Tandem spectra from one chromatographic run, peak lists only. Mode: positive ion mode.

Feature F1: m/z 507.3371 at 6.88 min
93.0666   649, 136.0732   596, 159.1142   564, 177.1270   585, 207.0592   564,
226.8764   649, 235.1276   639, 284.1624   596, 290.8979   639, 295.1631   713,
310.8794   639, 327.9288   1000, 341.8328   617, 342.8380   639, 370.1543   585,
381.1937   564, 421.3171   723, 422.8176   607

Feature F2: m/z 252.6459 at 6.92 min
118.9223   226, 136.9308   1000, 137.1012   81, 138.9280   182, 146.9279   124,
154.9403   447, 159.9512   109, 162.9443   88, 172.9503   191, 174.9441   138,
175.9546   164, 176.9654   105, 192.9570   88, 194.9755   82, 195.0839   87,
213.0033   90, 216.9249   114, 235.9675   84

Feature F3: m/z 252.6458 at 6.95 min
100.9889   121, 118.0244   125, 118.9216   333, 123.0827   114, 125.1046   121,
136.9306   1000, 152.9518   128, 154.9436   204, 156.0116   125, 158.9465   119,
172.9521   119, 176.9614   293, 192.9550   148, 193.9626   166, 198.9732   157,
200.9396   168, 211.9765   123, 233.1483   121

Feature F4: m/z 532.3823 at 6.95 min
104.1061   311, 122.0867   42, 146.9805   150, 164.9993   41, 204.0024   42,
208.0001   48, 283.7365   60, 292.9109   44, 335.0779   41, 338.0242   52,
349.2752   58, 429.2821   52, 455.3011   44, 473.3010   1000, 474.2033   44,
474.3038   433, 475.3086   87, 477.3452   47

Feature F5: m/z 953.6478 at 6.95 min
104.1025   100, 135.0560   76, 305.2105   86, 367.2197   83, 427.2561   83,
466.3264   129, 467.3205   74, 468.3579   88, 473.3066   100, 487.2497   74,
488.3100   1000, 489.3146   590, 510.2942   85, 510.3830   83, 513.2828   88,
532.3703   155, 860.4680   97, 861.1278   93

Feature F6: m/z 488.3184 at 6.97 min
120.9632   43, 123.0431   40, 145.9991   66, 176.9926   569, 195.0062   78,
210.9696   37, 291.9413   35, 312.3251   49, 313.3394   47, 365.3039   85,
365.3804   37, 427.1012   37, 427.2572   112, 445.2686   1000, 446.2729   230,
447.2726   86, 479.2443   40, 488.3121   56

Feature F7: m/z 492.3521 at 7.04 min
149.1314   208, 155.0135   404, 192.1817   215, 208.1977   186, 225.0277   199,
238.0080   179, 297.1564   208, 320.3319   1000, 322.3327   186, 326.2157   186,
338.3443   485, 339.3491   212, 361.1431   195, 365.1669   173, 389.2203   192,
403.2753   173, 426.2703   212, 474.3427   173

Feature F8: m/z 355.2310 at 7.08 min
91.0557   496, 108.0893   504, 120.0915   466, 129.0664   474, 139.1125   519,
145.0993   1000, 146.0983   729, 153.0205   496, 158.1064   459, 161.1219   459,
171.1140   481, 192.1787   542, 194.9670   466, 214.1578   579, 242.2016   511,
295.1149   511, 301.1972   459, 324.2198   459

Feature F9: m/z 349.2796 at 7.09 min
109.0661   155, 109.0987   167, 111.0793   177, 121.1041   184, 123.0798   903,
124.0827   228, 125.1000   157, 135.0776   242, 135.1173   247, 137.0952   230,
143.0887   160, 149.1312   276, 179.1448   438, 275.2022   186, 289.2520   208,
293.2108   1000, 331.2162   157, 331.2524   177

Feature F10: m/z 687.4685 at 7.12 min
133.0880   127, 153.9946   121, 158.9685   155, 175.9634   138, 195.0643   100,
353.2293   131, 355.2250   1000, 356.2345   174, 357.2315   104, 366.8876   106,
401.2173   153, 476.8545   93, 478.8992   97, 488.2382   121, 583.1563   91,
602.3673   110, 627.3160   91, 670.3484   100

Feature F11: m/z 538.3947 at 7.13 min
104.1076   303, 123.0782   187, 155.0088   151, 169.0966   141, 184.0735   1000,
263.0584   149, 267.1119   176, 283.1231   162, 334.2039   195, 358.8584   151,
369.2051   141, 369.3237   149, 385.1670   200, 404.7951   197, 433.2878   141,
465.7984   151, 520.3702   181, 538.3979   208

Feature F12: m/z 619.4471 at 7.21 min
107.9677   203, 272.1254   168, 300.8806   155, 322.2673   161, 326.8529   151,
329.7448   158, 331.2354   161, 353.2154   165, 366.9497   192, 385.1837   192,
399.8226   168, 401.2445   182, 416.8203   161, 423.1848   186, 436.9089   189,
491.3756   223, 617.3760   237, 619.4384   1000

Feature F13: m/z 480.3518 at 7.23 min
141.0895   106, 155.0113   292, 166.0701   112, 223.0980   108, 239.9069   114,
263.0885   106, 295.1538   128, 308.3312   1000, 309.3309   290, 309.9863   149,
326.3463   379, 327.3455   224, 367.1750   114, 371.1786   116, 406.3024   255,
462.3267   153, 477.2867   108, 480.3500   186

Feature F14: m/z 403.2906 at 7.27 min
107.0832   325, 119.0845   1000, 121.1015   424, 129.0677   313, 131.0867   376,
132.0911   328, 133.1005   625, 137.1338   297, 145.1007   717, 147.1154   593,
155.0881   359, 159.1161   444, 169.1038   299, 175.1504   305, 183.1190   460,
201.1256   291, 201.1658   435, 211.1533   299

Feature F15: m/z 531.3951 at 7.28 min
112.1112   716, 125.0956   629, 181.0632   543, 244.8819   518, 249.1011   703,
298.8326   518, 302.0545   568, 353.1695   580, 353.2043   592, 383.8011   617,
386.8326   629, 392.1387   765, 393.2469   556, 403.2949   629, 415.3090   740,
445.2626   568, 473.2932   1000, 475.3433   605

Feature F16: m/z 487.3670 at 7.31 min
149.0923   372, 176.9887   438, 195.1143   512, 237.0752   479, 263.1292   413,
303.1033   405, 329.2054   488, 337.1096   372, 353.2665   380, 367.1917   1000,
371.2114   388, 389.2394   405, 403.2834   942, 415.2480   413, 422.8580   355,
460.2115   388, 480.4594   347, 485.3110   471

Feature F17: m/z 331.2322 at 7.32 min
91.0540   224, 103.0513   317, 105.0719   317, 107.0538   212, 117.0714   510,
119.0861   1000, 121.1028   321, 126.0658   215, 133.1020   452, 134.1163   202,
143.0858   321, 145.0992   317, 146.0686   269, 155.0634   215, 161.0982   612,
173.0962   231, 179.1111   234, 274.8598   221

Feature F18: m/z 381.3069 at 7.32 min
107.0835   287, 109.0993   506, 111.0820   245, 123.0819   312, 133.0994   562,
137.1349   219, 139.0774   291, 149.0959   221, 154.1256   226, 179.1414   1000,
179.1813   228, 181.1624   224, 251.1998   312, 293.2159   301, 303.2685   406,
321.2791   594, 331.2683   284, 349.2711   485

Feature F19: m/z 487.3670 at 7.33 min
97.0618   382, 189.0658   382, 220.1110   537, 240.2391   349, 249.1955   356,
253.0462   356, 269.1063   423, 280.1042   450, 316.1438   369, 319.2014   376,
367.1966   1000, 368.2044   570, 368.4027   356, 385.2688   396, 387.2048   369,
403.2782   543, 404.2950   362, 419.1834   436

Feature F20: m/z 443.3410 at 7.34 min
109.0994   163, 123.0782   166, 154.9321   188, 205.0166   155, 207.0648   131,
211.0270   123, 234.0850   147, 236.9620   120, 258.0024   158, 288.9290   136,
293.1423   125, 317.1423   125, 329.0757   158, 381.1546   166, 409.2317   125,
433.2672   144, 441.2401   150, 443.3351   1000

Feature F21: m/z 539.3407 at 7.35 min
93.0723   131, 97.1049   131, 109.1081   141, 123.1131   120, 135.1137   112,
136.1173   129, 143.1054   114, 149.1313   116, 155.0100   133, 165.0938   182,
167.1381   112, 173.0217   110, 224.1030   139, 269.1486   118, 365.2009   112,
367.1736   133, 367.3189   1000, 368.3269   425

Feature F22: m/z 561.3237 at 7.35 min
109.1024   89, 121.0597   82, 125.0889   83, 153.1216   82, 156.9725   86,
163.1486   93, 176.9933   85, 195.0029   1000, 196.0057   89, 205.2161   86,
207.1450   106, 209.0743   92, 247.0919   80, 277.1376   82, 367.3201   530,
368.3283   78, 407.3096   79, 499.3826   94

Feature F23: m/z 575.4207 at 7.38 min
115.0701   806, 204.0801   855, 238.9574   758, 305.2450   742, 319.2900   806,
321.2596   775, 329.1947   855, 329.2525   936, 335.2633   758, 353.8430   1000,
377.2559   1000, 379.7338   871, 389.3060   742, 402.3004   726, 444.8344   742,
475.3042   920, 519.3599   758, 573.2314   887

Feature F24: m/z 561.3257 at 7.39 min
132.1004   122, 135.1139   120, 176.9894   115, 195.0031   1000, 197.0124   122,
222.2333   141, 225.1114   120, 226.9605   117, 269.0353   129, 276.1648   131,
334.8814   122, 343.0557   171, 361.2379   113, 367.3206   362, 396.2328   131,
402.8681   110, 519.1567   134, 559.3934   117

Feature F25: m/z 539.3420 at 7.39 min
121.1080   157, 155.0122   193, 158.9633   135, 164.0778   167, 181.0903   140,
209.1897   127, 244.1012   145, 263.1234   130, 277.2208   135, 293.2778   233,
335.2347   162, 355.3088   122, 367.3217   1000, 368.3259   305, 401.3277   127,
437.5325   155, 507.7882   125, 537.3932   130

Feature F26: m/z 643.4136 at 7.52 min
132.9865   62, 191.1010   46, 193.0123   47, 216.9241   50, 243.0968   47,
288.9213   43, 307.2082   53, 325.2039   52, 341.1785   1000, 342.1797   240,
343.1791   110, 345.1732   34, 359.1880   88, 361.2211   37, 376.2310   44,
424.2003   41, 446.2823   47, 468.5067   47

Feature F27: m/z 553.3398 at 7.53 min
95.0493   419, 105.0681   382, 143.0842   456, 171.1177   614, 181.0979   371,
186.1408   390, 195.1192   397, 197.1322   666, 211.1468   544, 213.1618   519,
223.1471   559, 225.1272   662, 225.1651   375, 234.1392   441, 237.1611   1000,
244.1167   452, 279.9107   382, 320.2132   419

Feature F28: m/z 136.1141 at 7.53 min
91.0557   174, 106.0646   386, 107.0737   171, 118.9210   165, 119.0700   332,
120.0838   544, 121.0870   1000, 122.0888   168, 122.8354   51, 124.0781   180,
134.0941   190

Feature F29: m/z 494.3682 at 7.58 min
97.0655   76, 132.9844   75, 155.0093   165, 158.9607   71, 173.0240   75,
177.0180   76, 234.0815   82, 312.2627   78, 322.3472   1000, 322.9038   98,
323.3496   286, 324.3498   119, 340.3579   177, 341.3629   93, 345.2180   82,
365.2953   74, 420.3177   107, 436.3123   76

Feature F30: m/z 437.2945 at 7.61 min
141.9863   146, 189.0165   159, 194.0622   146, 221.1137   450, 251.0965   135,
259.0648   140, 266.2929   132, 288.9053   148, 289.9718   135, 300.9177   137,
301.0696   135, 345.2076   165, 349.1959   354, 363.2752   135, 375.2833   187,
377.3023   157, 403.2781   1000, 404.2880   201

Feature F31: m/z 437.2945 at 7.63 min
123.1202   152, 128.0354   158, 183.9266   147, 195.0200   147, 205.1279   170,
250.0602   172, 254.1301   167, 276.1877   167, 308.0820   158, 332.2026   184,
333.1929   149, 349.2008   356, 351.1045   158, 375.1331   147, 403.2817   1000,
404.2860   486, 405.2760   316, 428.2983   233

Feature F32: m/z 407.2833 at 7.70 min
104.1085   379, 107.0820   393, 109.0973   407, 149.0209   324, 149.1362   324,
150.1051   366, 171.0457   359, 183.1231   331, 225.0753   366, 235.2038   393,
253.0271   379, 278.8665   297, 281.1689   1000, 282.1800   669, 282.2265   393,
295.1513   510, 349.1494   345, 369.1976   345

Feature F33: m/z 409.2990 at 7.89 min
107.9692   178, 121.0944   181, 123.0426   190, 127.1107   283, 131.0842   178,
181.0869   195, 217.1501   178, 235.1044   187, 236.0769   215, 249.0754   178,
281.1709   510, 282.1697   391, 295.1516   198, 297.1677   181, 315.2605   204,
316.2809   181, 350.2724   178, 407.2770   1000

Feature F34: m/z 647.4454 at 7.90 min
107.9630   59, 187.1165   64, 191.1039   54, 239.1292   60, 327.2074   114,
341.2212   54, 343.0323   73, 343.1926   1000, 344.1973   195, 345.1985   55,
349.2166   57, 361.2038   174, 362.2040   97, 379.2910   56, 429.3149   53,
447.1955   52, 577.3351   56, 647.4442   78

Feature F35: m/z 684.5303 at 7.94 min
86.0981   161, 109.9741   166, 147.1207   155, 155.1077   149, 161.1310   180,
178.1691   146, 187.1466   144, 288.1645   152, 292.9000   144, 297.2003   262,
325.2758   158, 344.1725   146, 349.2194   144, 458.9038   161, 597.4043   146,
628.4021   192, 650.4229   177, 684.5220   1000

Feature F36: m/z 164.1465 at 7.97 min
91.0562   245, 93.0663   225, 103.9662   199, 105.0587   134, 107.0702   239,
108.1078   219, 120.0804   438, 134.0941   902, 135.1027   1000, 136.1101   177,
137.1102   150, 146.0941   150, 147.0868   190, 148.1094   137, 149.1215   180,
150.1144   173, 150.9886   157, 151.9880   131

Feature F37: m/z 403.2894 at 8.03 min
123.0806   173, 132.1577   110, 149.0320   98, 169.0891   101, 179.1467   102,
238.2232   89, 261.1547   84, 263.1687   83, 273.1501   93, 307.2238   80,
353.0767   81, 363.2892   230, 364.2969   113, 371.2277   83, 385.2703   1000,
386.2728   155, 386.3071   86, 403.2876   143

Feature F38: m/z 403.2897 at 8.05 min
127.1113   89, 149.0923   90, 163.1508   92, 179.1400   106, 187.1494   98,
188.9779   76, 193.0846   92, 219.9836   86, 240.9332   75, 273.1457   87,
363.2903   277, 364.2870   219, 365.2879   76, 366.2889   76, 385.2703   1000,
386.2737   293, 387.2707   101, 403.2838   339

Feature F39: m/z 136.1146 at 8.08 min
91.0539   175, 93.0588   58, 94.0656   108, 95.0662   175, 96.0799   163,
100.9128   114, 106.0632   341, 107.0737   149, 107.9446   128, 119.0687   114,
120.0798   948, 121.0886   1000, 122.0910   184, 134.0988   321

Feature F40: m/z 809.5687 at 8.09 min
135.0003   185, 184.0721   165, 226.9500   189, 263.1938   185, 319.1797   158,
335.1741   199, 346.1361   185, 373.9080   195, 399.2763   162, 402.6995   158,
403.2784   629, 404.2852   293, 427.2448   1000, 428.2478   387, 429.2592   488,
431.2825   182, 714.4568   165, 807.5306   199

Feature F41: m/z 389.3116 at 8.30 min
93.0703   91, 101.0607   82, 107.0880   93, 108.0913   87, 119.0836   88,
121.0989   182, 122.0557   103, 123.0801   407, 127.1068   99, 133.1000   137,
135.1136   94, 145.0545   103, 149.1336   82, 173.1262   90, 179.1428   1000,
181.1568   90, 193.1639   99, 233.1934   123

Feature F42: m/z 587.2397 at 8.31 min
293.1760   577, 301.2247   894, 342.2812   529, 401.7533   529, 447.1539   577,
454.2646   565, 481.1922   694, 482.1959   577, 483.2068   565, 483.3293   706,
485.2209   671, 501.2204   529, 528.2157   824, 543.2493   1000, 543.3875   636,
545.2633   542, 546.2164   529, 551.3820   718

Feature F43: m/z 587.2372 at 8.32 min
226.9507   729, 301.2106   743, 318.1454   800, 325.1337   729, 329.2555   686,
364.8655   901, 405.3070   943, 415.2879   672, 482.2139   686, 483.2021   757,
501.2385   629, 511.2019   757, 514.2106   829, 515.2535   743, 526.2528   943,
541.0699   686, 542.2186   672, 543.2430   1000

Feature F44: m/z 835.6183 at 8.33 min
133.9846   132, 228.9489   134, 234.9683   142, 243.9418   109, 301.2244   163,
331.2591   134, 345.9172   137, 352.8958   137, 369.1853   145, 429.2965   1000,
430.9223   103, 431.3008   147, 437.1689   127, 438.2181   121, 439.1810   152,
447.2840   152, 474.9346   171, 505.2066   103

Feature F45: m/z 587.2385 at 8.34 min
123.1158   147, 129.9884   130, 174.1545   139, 205.0794   145, 243.9393   150,
253.0841   194, 321.0601   124, 336.9272   150, 385.2179   150, 456.2526   159,
483.1956   156, 511.2036   165, 511.3232   211, 519.2831   130, 527.2146   150,
560.8253   130, 585.3453   133, 587.2308   1000

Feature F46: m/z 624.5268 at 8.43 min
112.9599   857, 123.1169   676, 207.1724   689, 231.0953   728, 260.8391   663,
265.1736   676, 266.9427   818, 309.2111   650, 310.1882   702, 329.1514   1000,
337.0074   857, 361.6724   780, 402.7356   702, 419.2768   650, 553.2675   870,
554.8789   715, 564.3438   676, 565.3680   728

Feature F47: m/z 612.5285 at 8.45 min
123.1441   396, 144.1004   1000, 147.1037   389, 165.1393   460, 171.0687   389,
177.1651   381, 195.1679   755, 224.1560   432, 239.2399   554, 297.2036   971,
298.2144   525, 304.9140   432, 308.8990   389, 326.1714   424, 356.2796   389,
466.8286   460, 610.4709   633, 610.5127   626

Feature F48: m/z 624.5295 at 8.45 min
144.0995   338, 180.1748   376, 189.1681   440, 195.1055   331, 240.9113   331,
254.9484   382, 260.0644   401, 264.9235   344, 269.0369   382, 291.2297   440,
309.1999   1000, 339.1546   331, 345.2695   357, 358.9479   331, 368.2777   624,
565.3288   376, 621.3885   561, 621.4316   395

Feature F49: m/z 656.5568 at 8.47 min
145.0492   625, 158.9577   646, 169.0906   584, 169.1577   552, 192.9456   584,
204.1246   615, 233.0497   531, 243.1243   552, 271.1098   500, 297.1239   615,
299.0824   552, 301.2208   573, 333.2061   521, 345.2466   615, 372.2727   562,
387.1361   521, 456.3182   584, 654.5281   1000

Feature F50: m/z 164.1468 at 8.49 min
93.0664   164, 104.0454   154, 106.0628   142, 107.0777   142, 120.0892   161,
121.0847   191, 134.0964   1000, 134.1667   59, 135.1027   485, 136.1094   343,
145.9354   114, 148.1101   435, 149.1172   222, 164.1438   117

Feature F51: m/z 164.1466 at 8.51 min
91.0595   149, 107.0726   144, 109.0993   131, 118.0501   160, 119.0773   167,
121.0871   110, 124.9219   105, 134.0980   298, 135.1029   1000, 136.1081   134,
143.0387   123, 148.0960   107, 148.1117   160, 149.1269   160, 150.1269   165,
162.1166   131, 164.1449   186

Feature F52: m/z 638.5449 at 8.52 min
97.1048   769, 103.0431   821, 143.1077   602, 162.1103   885, 177.1612   641,
179.1881   615, 226.9540   705, 247.2433   897, 280.1105   602, 288.9220   667,
297.2066   1000, 298.2121   615, 302.8712   654, 381.3020   641, 410.2909   743,
435.2824   615, 491.2768   628, 626.8222   654

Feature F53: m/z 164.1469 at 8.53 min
94.0619   173, 107.0718   170, 115.0553   143, 117.0729   158, 118.0677   116,
120.0804   376, 121.0883   131, 124.0761   140, 133.0766   143, 134.0965   421,
135.0422   110, 135.1054   1000, 136.1080   376, 140.9567   140, 146.0970   113,
148.1140   367, 149.1187   287, 162.1308   131

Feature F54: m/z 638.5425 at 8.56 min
119.0906   148, 145.0980   133, 165.1604   150, 195.1090   152, 208.8875   133,
227.0474   150, 259.2060   121, 267.2117   145, 282.0294   126, 292.2097   143,
297.2062   279, 298.2097   138, 357.2469   150, 403.2874   131, 442.3284   145,
485.3188   138, 606.3749   133, 638.5336   1000

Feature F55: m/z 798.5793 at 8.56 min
109.1016   119, 129.0553   117, 145.1028   205, 184.0745   1000, 185.0766   167,
233.9177   125, 237.1645   113, 294.9342   134, 305.2105   129, 331.1805   155,
375.2398   134, 434.9095   129, 437.8820   106, 438.9196   123, 440.8981   117,
567.7561   117, 627.7703   134, 635.4577   326

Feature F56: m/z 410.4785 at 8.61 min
93.0704   562, 150.1267   629, 157.0024   472, 167.0815   562, 168.1095   450,
186.2224   1000, 214.2482   483, 221.0479   573, 226.0676   495, 242.2823   573,
281.1709   640, 349.1977   719, 353.1658   506, 371.0583   618, 371.1580   495,
383.2478   539, 404.7591   618, 408.0972   483

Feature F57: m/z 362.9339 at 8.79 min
99.1115   565, 105.9666   343, 143.0815   611, 149.0245   593, 158.9636   1000,
193.0874   528, 226.9630   370, 230.0616   454, 264.1341   611, 268.2643   380,
294.9404   435, 300.8829   435, 301.8744   611, 328.2094   602, 360.2807   417,
361.1737   426, 361.2408   593, 361.3164   306

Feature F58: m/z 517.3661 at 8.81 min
104.9673   140, 158.9611   167, 174.9486   149, 226.9544   164, 227.0893   167,
247.1327   158, 249.1611   137, 290.8810   122, 318.1499   122, 329.2384   149,
381.3092   125, 386.3204   134, 461.3425   161, 485.3275   140, 486.3452   125,
499.3430   170, 515.3951   273, 517.3593   1000

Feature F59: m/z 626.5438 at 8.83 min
107.9669   208, 132.9827   190, 133.9852   184, 166.0237   194, 181.0824   228,
200.9525   313, 237.1158   177, 265.1775   190, 265.9526   201, 270.9939   190,
309.1700   184, 309.2014   190, 311.2296   303, 342.2419   180, 357.0670   201,
395.2197   187, 624.6189   221, 626.5379   1000

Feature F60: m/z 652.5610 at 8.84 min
95.0842   573, 123.1185   491, 157.0480   427, 158.9668   518, 165.1662   1000,
177.0933   600, 207.1760   828, 208.1756   491, 225.1928   528, 226.1824   446,
226.9504   546, 227.9578   582, 242.9437   509, 261.1105   482, 295.1183   473,
414.8407   446, 437.8671   482, 650.5338   573

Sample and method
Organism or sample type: Acropora yongei
Instrument: maXis
Extract: 70% methanol
Material: coral tissue extract
Method: C18 UPLC, positive ESI, maXis Q-TOF
Project: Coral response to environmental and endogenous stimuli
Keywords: coral, bleaching, growth, ontogeny
